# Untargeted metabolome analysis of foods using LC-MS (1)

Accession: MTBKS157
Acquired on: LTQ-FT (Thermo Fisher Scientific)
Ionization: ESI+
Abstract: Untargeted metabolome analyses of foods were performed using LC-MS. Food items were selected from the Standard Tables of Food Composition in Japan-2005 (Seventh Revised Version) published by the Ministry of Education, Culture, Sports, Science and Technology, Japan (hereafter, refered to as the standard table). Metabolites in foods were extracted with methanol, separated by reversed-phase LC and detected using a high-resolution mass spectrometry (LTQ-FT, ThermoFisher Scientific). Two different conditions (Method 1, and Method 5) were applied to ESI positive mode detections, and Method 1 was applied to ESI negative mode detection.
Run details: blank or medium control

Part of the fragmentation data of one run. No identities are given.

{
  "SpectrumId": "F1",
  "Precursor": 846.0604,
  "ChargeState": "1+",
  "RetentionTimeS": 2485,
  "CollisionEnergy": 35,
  "peak_list": [[745.957,8.3],[783.706,22.4],[789.673,7.8],[799.609,12.6],[809.289,33.1],[811.481,100.0],[830.129,43.8]]
}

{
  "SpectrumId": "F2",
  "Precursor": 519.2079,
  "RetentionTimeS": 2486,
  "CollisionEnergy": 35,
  "peak_list": [[271.115,47.4],[501.224,100.0]]
}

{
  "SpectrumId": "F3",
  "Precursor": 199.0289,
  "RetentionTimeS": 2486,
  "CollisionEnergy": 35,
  "peak_list": [[70.881,16.3],[85.017,11.7],[94.069,23.3],[96.935,25.1],[100.061,16.7],[101.953,10.7],[104.910,36.0],[108.023,23.8],[114.150,16.3],[116.888,4.8],[137.059,24.6],[156.905,10.7],[157.833,100.0],[181.220,58.6]]
}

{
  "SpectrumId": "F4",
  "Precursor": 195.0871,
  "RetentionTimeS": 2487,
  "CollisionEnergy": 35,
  "peak_list": [[133.106,9.4],[137.944,100.0],[151.054,4.6],[153.948,11.5],[163.114,4.4],[167.082,5.1],[177.029,19.8],[179.919,5.2]]
}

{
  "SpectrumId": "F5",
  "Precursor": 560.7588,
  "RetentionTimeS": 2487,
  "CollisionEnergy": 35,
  "peak_list": [[336.658,46.0],[434.996,26.1],[454.817,68.8],[458.330,55.1],[460.445,15.8],[473.281,14.8],[486.922,32.8],[501.915,41.3],[507.256,17.7],[512.151,47.4],[513.662,75.4],[516.417,100.0],[518.936,28.3],[520.086,49.6],[525.069,87.5],[541.723,25.6],[542.453,11.3],[543.286,71.4]]
}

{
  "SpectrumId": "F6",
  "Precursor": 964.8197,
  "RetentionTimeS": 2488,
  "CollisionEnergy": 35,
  "peak_list": [[888.669,4.7],[902.373,30.1],[913.970,32.9],[919.308,100.0],[926.622,90.8],[929.348,59.1],[930.195,56.6],[943.640,37.6]]
}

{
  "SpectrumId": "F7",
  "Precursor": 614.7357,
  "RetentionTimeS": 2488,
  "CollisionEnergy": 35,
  "peak_list": [[538.383,63.2],[547.614,100.0],[596.313,51.7],[606.196,45.9]]
}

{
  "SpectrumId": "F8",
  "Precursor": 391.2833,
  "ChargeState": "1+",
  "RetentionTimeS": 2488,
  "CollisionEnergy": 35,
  "peak_list": [[149.134,100.0],[149.992,26.3],[166.078,6.8],[167.097,57.1],[167.946,7.8],[248.292,18.6],[261.235,29.4],[261.892,5.1],[279.035,53.7],[279.960,80.0],[328.880,8.5],[346.084,9.6],[349.856,20.3],[350.875,9.5],[354.059,4.9],[374.811,21.9]]
}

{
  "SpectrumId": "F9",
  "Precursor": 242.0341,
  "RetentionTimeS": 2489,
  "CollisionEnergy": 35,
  "peak_list": [[200.809,100.0],[209.934,5.5],[219.425,4.6],[224.284,38.5]]
}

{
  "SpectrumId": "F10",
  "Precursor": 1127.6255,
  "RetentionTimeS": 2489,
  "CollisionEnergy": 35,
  "peak_list": [[952.580,33.7],[1064.290,100.0]]
}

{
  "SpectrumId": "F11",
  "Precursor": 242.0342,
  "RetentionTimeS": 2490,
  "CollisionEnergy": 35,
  "peak_list": [[153.861,100.0],[198.184,58.8],[215.033,96.5],[218.937,46.7]]
}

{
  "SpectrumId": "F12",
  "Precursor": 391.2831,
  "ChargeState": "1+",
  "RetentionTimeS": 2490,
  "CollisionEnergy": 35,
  "peak_list": [[149.021,100.0],[149.840,58.7],[155.143,4.9],[166.937,52.4],[167.909,10.1],[200.815,22.1],[227.094,10.1],[242.194,9.6],[278.925,51.9],[279.980,99.5],[329.343,16.7],[330.695,7.6],[348.968,4.8],[350.959,19.1],[374.293,21.8],[382.866,33.1]]
}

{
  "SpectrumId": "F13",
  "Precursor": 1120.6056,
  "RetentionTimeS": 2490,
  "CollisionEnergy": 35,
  "peak_list": [[858.047,100.0]]
}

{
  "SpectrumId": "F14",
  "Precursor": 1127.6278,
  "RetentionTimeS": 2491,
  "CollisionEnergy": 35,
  "peak_list": [[322.876,100.0]]
}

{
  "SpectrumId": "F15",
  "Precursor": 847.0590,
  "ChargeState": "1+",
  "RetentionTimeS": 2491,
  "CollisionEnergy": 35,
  "peak_list": [[429.609,30.4],[720.590,100.0]]
}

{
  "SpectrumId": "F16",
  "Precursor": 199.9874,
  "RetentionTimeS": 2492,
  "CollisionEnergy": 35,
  "peak_list": [[158.938,100.0]]
}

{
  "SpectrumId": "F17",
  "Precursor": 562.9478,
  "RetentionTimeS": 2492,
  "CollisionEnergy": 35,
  "peak_list": [[242.841,19.6],[333.789,6.4],[391.137,16.6],[429.131,15.3],[442.176,4.2],[455.229,8.7],[464.748,29.7],[475.204,15.0],[476.048,10.2],[489.563,9.1],[502.908,9.4],[515.980,5.3],[519.995,26.0],[520.814,14.6],[527.163,6.1],[528.771,4.8],[541.360,100.0],[545.260,56.4]]
}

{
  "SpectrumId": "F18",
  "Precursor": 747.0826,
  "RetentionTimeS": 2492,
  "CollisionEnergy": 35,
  "peak_list": [[314.970,100.0]]
}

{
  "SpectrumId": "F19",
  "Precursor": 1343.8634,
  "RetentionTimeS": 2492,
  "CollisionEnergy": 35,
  "peak_list": [[1249.587,100.0]]
}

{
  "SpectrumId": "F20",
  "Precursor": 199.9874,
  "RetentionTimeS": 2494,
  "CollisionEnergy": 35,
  "peak_list": [[158.841,100.0]]
}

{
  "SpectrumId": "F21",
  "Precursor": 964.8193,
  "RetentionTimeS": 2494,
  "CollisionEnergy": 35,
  "peak_list": [[354.309,100.0],[814.967,23.8],[909.769,25.7],[928.282,99.0]]
}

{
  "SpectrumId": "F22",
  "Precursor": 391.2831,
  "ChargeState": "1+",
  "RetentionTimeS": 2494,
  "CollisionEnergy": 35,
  "peak_list": [[148.954,100.0],[149.955,8.7],[166.928,31.6],[167.963,37.7],[199.185,4.3],[279.160,57.8],[280.073,15.8],[331.172,5.0],[334.933,6.4],[349.109,22.6],[364.037,12.9],[374.031,24.2],[375.102,5.8]]
}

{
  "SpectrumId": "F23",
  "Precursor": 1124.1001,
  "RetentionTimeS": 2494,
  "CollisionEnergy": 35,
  "peak_list": [[718.507,66.2],[880.420,47.1],[971.986,100.0],[992.095,41.4],[1117.065,98.8]]
}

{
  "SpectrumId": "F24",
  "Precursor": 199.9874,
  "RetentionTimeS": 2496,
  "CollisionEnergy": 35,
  "peak_list": [[158.893,100.0]]
}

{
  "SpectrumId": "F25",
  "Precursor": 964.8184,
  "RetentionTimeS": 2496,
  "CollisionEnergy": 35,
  "peak_list": [[382.674,39.6],[946.494,100.0]]
}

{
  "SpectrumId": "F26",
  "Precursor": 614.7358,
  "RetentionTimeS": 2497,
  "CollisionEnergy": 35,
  "peak_list": [[356.080,57.6],[446.737,15.4],[518.154,9.9],[535.895,22.9],[556.366,25.5],[561.378,100.0],[571.722,14.7],[574.217,44.6],[577.859,19.9],[579.073,15.9],[586.354,28.3],[592.550,45.2]]
}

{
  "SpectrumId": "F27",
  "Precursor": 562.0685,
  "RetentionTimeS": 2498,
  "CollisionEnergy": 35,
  "peak_list": [[283.219,12.0],[309.029,18.5],[344.155,68.0],[367.695,25.4],[416.506,47.5],[457.259,19.4],[516.144,29.6],[517.364,94.6],[520.617,20.7],[526.114,14.2],[534.694,24.4],[542.556,9.3],[544.131,84.2],[544.751,30.5],[552.774,100.0]]
}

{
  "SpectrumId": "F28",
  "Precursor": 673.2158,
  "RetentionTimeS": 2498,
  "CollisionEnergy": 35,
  "peak_list": [[658.875,100.0]]
}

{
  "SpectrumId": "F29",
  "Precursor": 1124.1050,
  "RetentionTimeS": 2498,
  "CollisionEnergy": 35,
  "peak_list": [[630.305,67.0],[907.439,33.6],[937.676,100.0]]
}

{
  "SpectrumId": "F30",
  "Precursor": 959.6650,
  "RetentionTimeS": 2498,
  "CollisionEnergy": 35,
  "peak_list": [[542.464,100.0]]
}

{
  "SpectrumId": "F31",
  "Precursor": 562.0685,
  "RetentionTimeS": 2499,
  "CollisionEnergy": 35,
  "peak_list": [[366.675,26.8],[393.823,58.6],[472.092,100.0],[544.190,26.8],[545.034,78.4]]
}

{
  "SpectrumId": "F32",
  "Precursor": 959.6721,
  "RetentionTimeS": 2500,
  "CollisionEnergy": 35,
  "peak_list": [[439.435,9.3],[771.016,37.1],[817.462,29.8],[825.077,64.6],[891.811,35.6],[931.497,100.0],[938.955,82.9],[941.468,67.6]]
}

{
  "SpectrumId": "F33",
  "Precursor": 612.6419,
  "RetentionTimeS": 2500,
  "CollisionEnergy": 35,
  "peak_list": [[249.184,21.4],[357.326,19.8],[357.950,21.4],[503.973,60.4],[514.263,30.3],[521.894,61.3],[549.971,21.4],[554.438,15.0],[556.989,26.5],[567.196,51.3],[570.022,68.5],[571.502,50.9],[582.434,43.8],[593.524,54.7],[594.351,85.7],[596.261,100.0],[598.978,61.7],[604.501,16.4]]
}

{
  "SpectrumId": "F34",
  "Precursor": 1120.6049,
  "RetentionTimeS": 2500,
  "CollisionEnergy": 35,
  "peak_list": [[537.176,25.8],[878.167,55.9],[952.582,22.7],[990.538,45.2],[1089.875,100.0]]
}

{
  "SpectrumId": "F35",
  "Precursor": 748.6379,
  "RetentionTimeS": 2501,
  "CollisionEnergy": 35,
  "peak_list": [[620.514,12.3],[723.486,35.7],[730.688,100.0]]
}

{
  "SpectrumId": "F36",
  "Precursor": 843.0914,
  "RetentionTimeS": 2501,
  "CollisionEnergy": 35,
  "peak_list": [[283.438,34.9],[416.557,30.4],[720.911,100.0],[797.044,96.9]]
}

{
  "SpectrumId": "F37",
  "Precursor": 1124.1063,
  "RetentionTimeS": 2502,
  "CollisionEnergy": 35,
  "peak_list": [[728.942,10.1],[876.630,19.7],[1110.274,100.0]]
}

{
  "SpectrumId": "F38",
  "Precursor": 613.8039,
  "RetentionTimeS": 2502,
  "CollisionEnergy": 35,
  "peak_list": [[360.279,65.2],[524.081,70.3],[561.585,100.0]]
}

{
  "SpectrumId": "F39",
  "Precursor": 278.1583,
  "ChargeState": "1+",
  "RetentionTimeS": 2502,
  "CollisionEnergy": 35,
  "peak_list": [[200.021,4.3],[200.825,18.8],[204.055,5.5],[215.001,9.7],[219.155,4.6],[231.919,6.4],[236.881,100.0],[242.839,19.8],[249.053,7.0],[249.874,8.8],[260.173,60.3],[261.066,65.0]]
}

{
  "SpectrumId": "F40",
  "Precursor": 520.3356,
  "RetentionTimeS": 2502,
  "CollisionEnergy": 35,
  "peak_list": [[210.099,12.0],[477.561,4.8],[479.152,34.7],[492.656,6.5],[503.304,97.1],[508.564,100.0]]
}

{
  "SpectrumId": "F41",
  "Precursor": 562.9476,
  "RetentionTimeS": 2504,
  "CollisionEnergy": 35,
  "peak_list": [[287.851,16.4],[360.148,26.7],[424.727,46.7],[518.011,31.8],[522.155,7.1],[545.044,100.0]]
}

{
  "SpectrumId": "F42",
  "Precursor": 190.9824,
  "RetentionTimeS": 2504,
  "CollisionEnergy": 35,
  "peak_list": [[94.993,8.5],[106.932,7.6],[116.954,4.4],[141.836,10.1],[149.891,100.0],[159.147,11.4],[167.946,21.0],[170.150,34.3],[173.103,48.4],[175.159,6.2]]
}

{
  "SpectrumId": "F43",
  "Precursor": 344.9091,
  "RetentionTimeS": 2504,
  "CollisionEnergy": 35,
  "peak_list": [[213.211,52.1],[281.195,57.4],[282.807,79.2],[299.175,100.0],[301.309,48.5],[303.941,40.4],[321.908,86.6],[327.364,26.5]]
}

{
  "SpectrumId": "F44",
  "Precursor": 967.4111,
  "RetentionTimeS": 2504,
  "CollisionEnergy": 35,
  "peak_list": [[916.168,52.2],[948.710,62.7],[949.392,100.0],[962.537,62.8]]
}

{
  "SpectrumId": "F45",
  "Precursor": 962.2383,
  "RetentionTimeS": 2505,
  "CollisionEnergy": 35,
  "peak_list": [[394.498,16.7],[566.289,50.2],[605.623,9.1],[864.110,100.0]]
}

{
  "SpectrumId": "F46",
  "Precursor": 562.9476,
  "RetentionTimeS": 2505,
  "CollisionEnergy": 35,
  "peak_list": [[289.294,28.1],[512.309,100.0],[540.255,68.3],[545.118,79.8]]
}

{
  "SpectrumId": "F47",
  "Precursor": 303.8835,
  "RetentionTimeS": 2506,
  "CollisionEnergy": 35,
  "peak_list": [[218.905,5.0],[262.829,100.0],[280.733,23.2],[283.291,13.4],[285.156,4.4]]
}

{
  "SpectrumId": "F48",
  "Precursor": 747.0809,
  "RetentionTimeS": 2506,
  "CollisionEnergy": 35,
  "peak_list": [[315.376,23.4],[436.807,7.7],[700.983,16.7],[704.678,32.4],[711.114,38.3],[718.912,100.0],[728.628,16.0]]
}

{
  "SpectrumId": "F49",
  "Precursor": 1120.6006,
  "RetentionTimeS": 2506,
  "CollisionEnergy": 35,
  "peak_list": [[1061.272,100.0]]
}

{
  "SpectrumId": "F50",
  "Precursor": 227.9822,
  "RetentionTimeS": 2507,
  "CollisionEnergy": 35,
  "peak_list": [[186.878,100.0]]
}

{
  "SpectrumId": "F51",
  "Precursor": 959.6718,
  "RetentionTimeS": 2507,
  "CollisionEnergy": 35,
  "peak_list": [[320.304,32.5],[800.540,100.0],[932.163,66.8],[938.699,95.0]]
}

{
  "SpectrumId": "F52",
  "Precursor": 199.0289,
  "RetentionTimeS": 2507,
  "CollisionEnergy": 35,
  "peak_list": [[70.880,14.0],[82.905,27.9],[83.932,9.7],[85.987,15.2],[87.021,9.3],[93.079,17.5],[95.052,12.9],[99.906,19.8],[109.037,19.6],[123.054,14.0],[125.128,12.9],[129.097,14.3],[134.990,20.1],[157.204,24.7],[158.038,100.0],[162.970,7.6],[181.146,50.4],[182.132,24.4]]
}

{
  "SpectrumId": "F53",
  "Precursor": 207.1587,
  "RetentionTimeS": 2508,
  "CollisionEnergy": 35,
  "peak_list": [[88.975,14.3],[119.083,4.6],[132.930,38.0],[145.141,29.4],[151.030,100.0],[178.967,7.9],[186.225,4.0],[189.023,10.7]]
}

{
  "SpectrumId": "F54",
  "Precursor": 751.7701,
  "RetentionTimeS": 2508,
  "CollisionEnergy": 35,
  "peak_list": [[624.221,15.4],[687.244,23.2],[692.390,31.6],[694.020,83.7],[696.878,19.3],[705.043,100.0],[705.853,28.7],[708.346,12.4],[734.532,58.8]]
}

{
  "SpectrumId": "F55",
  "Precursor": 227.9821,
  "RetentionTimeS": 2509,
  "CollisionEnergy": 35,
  "peak_list": [[186.902,100.0]]
}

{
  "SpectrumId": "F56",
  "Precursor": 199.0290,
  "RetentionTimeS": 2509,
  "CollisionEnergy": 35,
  "peak_list": [[82.932,12.5],[93.048,20.5],[106.893,19.5],[110.969,8.8],[111.981,4.9],[114.135,6.9],[114.911,6.0],[121.113,5.9],[124.068,5.5],[136.110,4.3],[139.143,12.4],[142.030,5.2],[153.035,16.6],[157.969,100.0],[163.133,6.6],[181.051,48.8]]
}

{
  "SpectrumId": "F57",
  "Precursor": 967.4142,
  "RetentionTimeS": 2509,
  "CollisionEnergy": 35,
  "peak_list": [[925.490,100.0]]
}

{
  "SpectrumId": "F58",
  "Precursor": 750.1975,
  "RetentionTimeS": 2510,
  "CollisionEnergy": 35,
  "peak_list": [[608.091,37.6],[612.865,100.0]]
}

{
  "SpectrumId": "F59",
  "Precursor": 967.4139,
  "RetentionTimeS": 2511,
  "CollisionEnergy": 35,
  "peak_list": [[593.530,27.9],[599.442,32.2],[605.450,61.9],[928.886,100.0]]
}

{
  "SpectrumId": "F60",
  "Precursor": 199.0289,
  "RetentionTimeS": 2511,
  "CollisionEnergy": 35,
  "peak_list": [[80.996,4.6],[83.004,8.0],[83.981,9.9],[96.910,14.0],[98.026,8.2],[111.120,12.0],[114.020,9.2],[120.953,8.5],[135.143,4.1],[139.025,16.0],[157.032,12.8],[158.030,100.0],[163.192,17.3],[180.938,35.4]]
}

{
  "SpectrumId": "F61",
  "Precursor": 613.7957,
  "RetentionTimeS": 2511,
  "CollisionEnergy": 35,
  "peak_list": [[191.893,18.2],[314.062,15.5],[514.138,17.0],[521.137,15.8],[531.259,15.3],[551.332,25.0],[554.830,83.0],[559.844,13.3],[577.061,16.7],[583.336,100.0],[585.513,38.7],[594.944,49.0],[595.585,50.6],[596.458,43.8],[597.802,19.3]]
}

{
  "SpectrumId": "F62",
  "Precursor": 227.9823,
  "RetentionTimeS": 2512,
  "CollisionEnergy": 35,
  "peak_list": [[185.150,4.0],[186.804,100.0]]
}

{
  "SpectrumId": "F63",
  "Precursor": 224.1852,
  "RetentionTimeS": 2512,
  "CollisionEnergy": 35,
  "peak_list": [[182.941,100.0],[201.047,6.7],[207.144,61.3]]
}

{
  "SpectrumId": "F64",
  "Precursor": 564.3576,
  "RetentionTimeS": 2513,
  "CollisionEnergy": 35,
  "peak_list": [[177.019,7.3],[278.845,5.7],[353.196,20.9],[503.432,6.8],[528.303,7.6],[529.123,7.2],[545.416,13.6],[546.772,13.1],[547.506,100.0]]
}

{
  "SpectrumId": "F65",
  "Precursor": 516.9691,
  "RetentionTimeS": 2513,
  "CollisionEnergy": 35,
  "peak_list": [[278.325,34.4],[327.007,28.2],[328.319,21.9],[349.213,46.9],[436.198,25.6],[449.419,9.1],[470.825,76.9],[480.927,10.8],[490.189,48.4],[498.474,100.0],[499.160,54.3],[508.378,73.8]]
}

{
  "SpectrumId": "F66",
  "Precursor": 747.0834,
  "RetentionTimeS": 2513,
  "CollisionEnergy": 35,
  "peak_list": [[409.108,34.5],[623.562,11.1],[682.978,9.1],[700.954,22.2],[702.552,15.9],[711.063,21.9],[717.718,100.0],[729.188,49.6],[730.998,21.1],[733.648,33.0]]
}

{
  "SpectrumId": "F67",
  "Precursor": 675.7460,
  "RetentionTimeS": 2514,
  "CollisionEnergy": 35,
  "peak_list": [[235.243,36.0],[517.031,62.4],[610.061,69.4],[655.053,39.6],[658.096,23.6],[667.298,100.0]]
}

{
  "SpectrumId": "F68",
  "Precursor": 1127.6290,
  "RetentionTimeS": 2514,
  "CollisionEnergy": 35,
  "peak_list": [[558.808,96.8],[806.994,41.2],[846.027,51.1],[860.202,71.6],[904.954,100.0]]
}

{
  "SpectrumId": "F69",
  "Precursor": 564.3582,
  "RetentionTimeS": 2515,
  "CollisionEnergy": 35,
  "peak_list": [[246.137,4.7],[397.319,5.8],[528.572,10.3],[547.264,100.0]]
}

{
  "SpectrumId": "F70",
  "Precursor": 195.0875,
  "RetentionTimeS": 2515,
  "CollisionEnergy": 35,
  "peak_list": [[138.036,100.0],[153.882,8.0]]
}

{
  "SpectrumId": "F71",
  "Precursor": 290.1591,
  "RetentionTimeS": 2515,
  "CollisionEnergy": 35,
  "peak_list": [[168.980,11.3],[183.786,4.0],[184.848,8.4],[199.208,5.3],[230.068,6.4],[245.004,4.6],[254.755,14.2],[271.987,7.7],[273.024,100.0]]
}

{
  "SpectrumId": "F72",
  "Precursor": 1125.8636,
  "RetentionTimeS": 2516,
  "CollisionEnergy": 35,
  "peak_list": [[850.223,100.0]]
}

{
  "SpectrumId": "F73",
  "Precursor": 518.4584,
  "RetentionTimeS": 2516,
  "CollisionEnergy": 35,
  "peak_list": [[473.463,57.2],[490.163,49.6],[500.026,100.0]]
}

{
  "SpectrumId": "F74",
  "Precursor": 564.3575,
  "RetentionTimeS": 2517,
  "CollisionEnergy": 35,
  "peak_list": [[218.975,4.4],[353.215,5.5],[490.699,6.7],[503.225,4.4],[522.934,7.6],[547.187,100.0]]
}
